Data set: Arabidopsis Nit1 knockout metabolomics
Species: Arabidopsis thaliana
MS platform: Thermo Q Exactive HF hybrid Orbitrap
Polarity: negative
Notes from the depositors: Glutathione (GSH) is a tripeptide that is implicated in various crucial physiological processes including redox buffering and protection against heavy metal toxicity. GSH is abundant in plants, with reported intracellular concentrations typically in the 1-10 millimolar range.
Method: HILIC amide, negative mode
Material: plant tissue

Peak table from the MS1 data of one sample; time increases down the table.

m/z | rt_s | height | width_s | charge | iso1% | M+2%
318.077 | 560 | 4.7e5 | 2 | - | - | -
168.077 | 560 | 3.6e5 | 3 | - | - | -
88.039 | 560 | 9.6e5 | 7 | - | - | -
219.062 | 560 | 7.9e5 | 2 | 1 | 11 | 9
133.019 | 560 | 4.0e5 | 11 | - | - | -
191.067 | 560 | 3.1e5 | 2 | - | - | -
587.172 | 561 | 3.4e5 | 3 | - | - | -
474.147 | 561 | 2.1e6 | 3 | 1 | 19 | 4
439.086 | 561 | 1.2e6 | 2 | 1 | 12 | -
377.086 | 561 | 8.0e5 | 2 | 1 | 13 | 33
475.131 | 561 | 7.9e5 | 3 | 1 | 15 | -
507.157 | 561 | 5.3e5 | 3 | 1 | 22 | -
496.179 | 561 | 4.6e5 | 3 | 1 | 22 | -
132.986 | 561 | 3.2e5 | 7 | - | - | -
477.166 | 561 | 2.6e5 | 2 | 1 | 10 | -
133.007 | 561 | 2.6e5 | 10 | - | - | -
579.179 | 561 | 2.3e5 | 2 | 1 | 26 | -
683.227 | 561 | 2.3e5 | 2 | - | - | -
207.014 | 562 | 8.9e5 | 4 | 1 | 8 | -
537.168 | 562 | 6.2e5 | 3 | 1 | 24 | -
300.049 | 562 | 4.9e5 | 5 | 1 | 10 | -
570.181 | 562 | 3.4e5 | 3 | 1 | 19 | -
455.102 | 562 | 3.1e5 | 3 | 1 | 21 | -
431.105 | 562 | 2.6e5 | 3 | 1 | 21 | -
91.002 | 562 | 2.0e6 | 4 | - | - | -
293.045 | 562 | 4.0e5 | 2 | - | - | -
275.089 | 562 | 2.2e5 | 2 | - | - | -
131.082 | 563 | 5.0e5 | 1 | - | - | -
131.082 | 564 | 1.9e6 | 2 | 1 | 5 | -
135.048 | 564 | 1.1e6 | 8 | - | - | -
347.216 | 564 | 3.9e5 | 2 | - | - | -
241.092 | 564 | 3.4e5 | 3 | - | - | -
584.324 | 564 | 3.3e5 | 2 | 1 | 27 | 47
174.101 | 564 | 2.9e5 | 3 | - | - | -
258.082 | 564 | 2.5e5 | 4 | - | - | -
356.171 | 564 | 2.3e5 | 3 | - | - | -
146.965 | 565 | 2.1e6 | 3 | - | - | -
236.100 | 565 | 7.2e5 | 3 | 1 | 7 | 15
217.008 | 566 | 6.9e5 | 8 | - | - | -
101.023 | 566 | 5.7e5 | 6 | - | - | -
88.039 | 566 | 4.9e5 | 4 | - | - | -
135.029 | 566 | 2.7e6 | 2 | - | - | -
112.985 | 566 | 5.3e5 | 3 | - | - | -
132.984 | 567 | 2.4e5 | 7 | - | - | -
549.168 | 567 | 2.0e6 | 2 | 1 | 22 | 5
134.017 | 567 | 1.3e6 | 4 | - | - | -
636.201 | 567 | 2.2e5 | 2 | - | - | -
566.158 | 568 | 2.5e6 | 2 | 1 | 24 | 6
503.162 | 568 | 2.5e5 | 2 | 1 | 19 | -
171.040 | 568 | 2.2e5 | 4 | - | - | -
91.002 | 569 | 1.9e6 | 25 | - | - | -
133.032 | 569 | 2.8e5 | 8 | - | - | -
145.097 | 570 | 1.8e6 | 2 | 1 | 7 | -
241.012 | 570 | 1.2e6 | 2 | 1 | 8 | -
135.029 | 571 | 2.9e6 | 6 | 1 | 5 | -
207.014 | 571 | 6.3e5 | 9 | 1 | 6 | -
191.019 | 571 | 3.8e6 | 17 | 1 | 7 | 2
334.126 | 571 | 4.2e5 | 2 | 1 | 14 | -
344.001 | 571 | 2.5e5 | 4 | - | - | -
273.038 | 572 | 6.1e5 | 3 | 1 | 9 | -
146.965 | 573 | 3.1e6 | 6 | - | - | -
131.082 | 573 | 4.0e5 | 3 | - | - | -
133.019 | 573 | 2.7e5 | 16 | - | - | -
201.088 | 573 | 2.1e5 | 3 | - | - | -
135.029 | 574 | 1.8e6 | 9 | - | - | -
112.984 | 574 | 6.6e5 | 21 | 1 | 2 | -
351.141 | 574 | 2.7e5 | 2 | - | - | -
134.017 | 575 | 1.2e6 | 13 | - | - | -
566.158 | 575 | 3.6e5 | 3 | 1 | 20 | -
250.018 | 576 | 3.0e5 | 15 | - | - | -
217.992 | 577 | 8.7e5 | 15 | 1 | 5 | -
280.029 | 577 | 2.8e5 | 14 | - | - | -
394.147 | 577 | 2.1e5 | 2 | - | - | -
88.039 | 577 | 2.6e5 | 4 | - | - | -
433.122 | 577 | 2.4e5 | 2 | - | - | -
258.039 | 578 | 1.5e6 | 3 | 1 | 7 | -
342.088 | 579 | 9.3e5 | 3 | 1 | 13 | 4
96.968 | 579 | 3.5e5 | 3 | - | - | -
404.105 | 579 | 3.4e6 | 2 | 1 | 13 | 3
387.115 | 579 | 1.1e6 | 2 | 1 | 15 | -
341.109 | 579 | 3.4e5 | 2 | 1 | 16 | -
536.148 | 580 | 3.4e5 | 2 | 1 | 18 | -
260.089 | 580 | 5.9e5 | 2 | 1 | 8 | -
248.922 | 581 | 2.7e5 | 18 | - | - | -
419.107 | 581 | 4.1e5 | 3 | 1 | 15 | 11
96.968 | 581 | 3.4e5 | 5 | - | - | -
566.158 | 581 | 2.8e5 | 3 | 1 | 19 | -
259.023 | 582 | 1.3e6 | 7 | 1 | 7 | -
276.989 | 582 | 1.0e6 | 4 | 1 | 6 | 2
289.033 | 582 | 7.2e5 | 4 | 1 | 6 | -
254.015 | 582 | 5.6e5 | 24 | - | - | -
245.895 | 582 | 2.8e5 | 8 | - | - | -
243.899 | 582 | 7.7e5 | 8 | - | - | -
96.959 | 584 | 2.1e5 | 11 | - | - | -
101.023 | 585 | 6.1e5 | 5 | 1 | 7 | -
302.136 | 585 | 2.6e5 | 9 | 1 | 11 | -
422.088 | 585 | 1.7e6 | 2 | 1 | 14 | 4
175.024 | 585 | 5.3e5 | 22 | 1 | 9 | -
305.045 | 585 | 5.0e5 | 9 | 1 | 10 | -
225.004 | 585 | 4.1e5 | 8 | 1 | 10 | -
174.955 | 586 | 2.7e5 | 23 | - | - | -
418.084 | 586 | 1.4e6 | 3 | 1 | 14 | 3
440.066 | 586 | 2.3e5 | 2 | - | - | -
275.125 | 586 | 2.2e5 | 2 | - | - | -
500.102 | 587 | 2.6e6 | 2 | 1 | 21 | 8
325.078 | 587 | 8.1e5 | 3 | 1 | 13 | -
100.932 | 588 | 3.3e5 | 2 | - | - | -
158.990 | 589 | 5.3e5 | 9 | - | - | -
161.979 | 589 | 1.7e6 | 9 | - | - | -
70.997 | 589 | 2.3e6 | 3 | - | - | -
615.902 | 589 | 8.6e5 | 6 | - | - | -
158.427 | 589 | 4.9e5 | 3 | - | - | -
159.531 | 589 | 4.6e5 | 3 | - | - | -
730.881 | 589 | 4.0e5 | 5 | 1 | 66 | 39
274.204 | 589 | 2.6e5 | 3 | - | - | -
160.014 | 589 | 2.3e5 | 6 | - | - | -
259.023 | 590 | 1.7e6 | 3 | - | - | -
326.997 | 590 | 5.1e5 | 2 | - | - | -
159.530 | 590 | 4.1e5 | 3 | - | - | -
271.724 | 590 | 3.7e5 | 3 | - | - | -
156.557 | 590 | 3.4e5 | 3 | - | - | -
96.735 | 590 | 2.9e5 | 6 | - | - | -
72.995 | 590 | 2.9e5 | 5 | - | - | -
276.954 | 590 | 3.9e6 | 6 | - | - | -
177.965 | 590 | 2.3e6 | 12 | - | - | -
68.239 | 590 | 2.2e6 | 6 | - | - | -
86.993 | 590 | 1.6e6 | 7 | - | - | -
401.034 | 590 | 1.5e6 | 2 | - | - | -
68.241 | 590 | 1.2e6 | 7 | - | - | -
515.015 | 590 | 1.1e6 | 2 | - | - | -
616.900 | 590 | 1.0e6 | 6 | 1 | 52 | 42
472.925 | 590 | 7.8e5 | 4 | - | - | -
131.978 | 590 | 7.2e5 | 11 | - | - | -
68.739 | 590 | 6.7e5 | 6 | - | - | -
474.923 | 590 | 6.6e5 | 4 | 1 | 25 | -
447.040 | 590 | 6.1e5 | 2 | - | - | -
68.490 | 590 | 5.7e5 | 7 | - | - | -
358.945 | 590 | 4.3e5 | 3 | 1 | 34 | 36
586.905 | 590 | 4.2e5 | 2 | - | - | -
68.740 | 590 | 4.0e5 | 7 | - | - | -
161.454 | 590 | 3.9e5 | 7 | - | - | -
729.884 | 590 | 3.4e5 | 2 | - | - | -
159.941 | 590 | 3.3e5 | 7 | - | - | -
87.993 | 590 | 2.9e5 | 3 | - | - | -
614.901 | 591 | 9.8e5 | 6 | - | - | -
473.926 | 591 | 4.9e5 | 4 | - | - | -
159.970 | 591 | 3.3e5 | 6 | - | - | -
274.046 | 591 | 2.6e5 | 2 | - | - | -
102.988 | 591 | 8.4e5 | 6 | 1 | 14 | 15
162.980 | 591 | 7.4e5 | 9 | - | - | -
156.558 | 591 | 3.6e5 | 5 | - | - | -
177.972 | 592 | 3.5e5 | 6 | - | - | -
588.904 | 592 | 2.3e5 | 5 | - | - | -
88.990 | 592 | 2.3e5 | 6 | - | - | -
505.918 | 592 | 3.5e5 | 6 | - | - | -
731.881 | 592 | 2.4e5 | 2 | - | - | -
115.988 | 592 | 3.0e6 | 2 | - | - | -
303.912 | 592 | 3.8e5 | 3 | - | - | -
161.456 | 592 | 3.3e5 | 5 | - | - | -
160.938 | 592 | 2.7e5 | 5 | - | - | -
114.965 | 592 | 2.5e5 | 5 | - | - | -
189.931 | 592 | 2.2e5 | 2 | - | - | -
159.012 | 593 | 1.2e6 | 3 | - | - | -
147.973 | 593 | 6.1e5 | 9 | - | - | -
132.987 | 593 | 3.9e5 | 7 | - | - | -
115.988 | 594 | 3.0e6 | 5 | - | - | -
176.969 | 594 | 1.7e6 | 13 | - | - | -
262.930 | 594 | 1.1e6 | 8 | - | - | -
293.944 | 594 | 9.1e5 | 6 | - | - | -
404.931 | 594 | 5.9e5 | 9 | - | - | -
264.928 | 594 | 5.9e5 | 13 | - | - | -
148.949 | 594 | 4.8e5 | 10 | - | - | -
114.985 | 594 | 4.6e5 | 7 | - | - | -
292.948 | 595 | 2.0e6 | 10 | 1 | 15 | -
403.930 | 595 | 1.5e6 | 10 | - | - | -
72.487 | 595 | 5.2e5 | 12 | - | - | -
517.910 | 595 | 4.0e5 | 8 | - | - | -
518.912 | 595 | 2.5e5 | 7 | - | - | -
401.053 | 595 | 2.7e5 | 7 | - | - | -
158.942 | 596 | 1.3e6 | 3 | - | - | -
405.927 | 596 | 6.1e5 | 11 | 1 | 22 | -
96.959 | 597 | 4.0e5 | 2 | - | - | -
519.909 | 597 | 2.2e5 | 5 | - | - | -
91.002 | 597 | 1.9e6 | 6 | - | - | -
261.954 | 598 | 7.6e5 | 6 | 1 | 26 | 34
263.931 | 598 | 2.7e5 | 11 | - | - | -
72.488 | 598 | 2.4e5 | 11 | - | - | -
226.966 | 598 | 2.3e5 | 13 | - | - | -
420.920 | 598 | 2.2e5 | 7 | - | - | -
128.034 | 598 | 1.7e6 | 29 | - | - | -
100.932 | 598 | 4.8e5 | 7 | - | - | -
281.918 | 598 | 4.2e5 | 10 | - | - | -
235.926 | 598 | 2.4e5 | 4 | - | - | -
161.045 | 599 | 2.3e5 | 11 | - | - | -
165.939 | 600 | 5.3e5 | 6 | - | - | -
418.043 | 600 | 5.0e5 | 4 | 1 | 15 | -
606.075 | 600 | 3.0e5 | 3 | - | - | -
164.963 | 600 | 2.6e5 | 7 | - | - | -
116.985 | 600 | 6.4e5 | 4 | - | - | -
324.105 | 600 | 4.3e5 | 3 | 1 | 25 | -
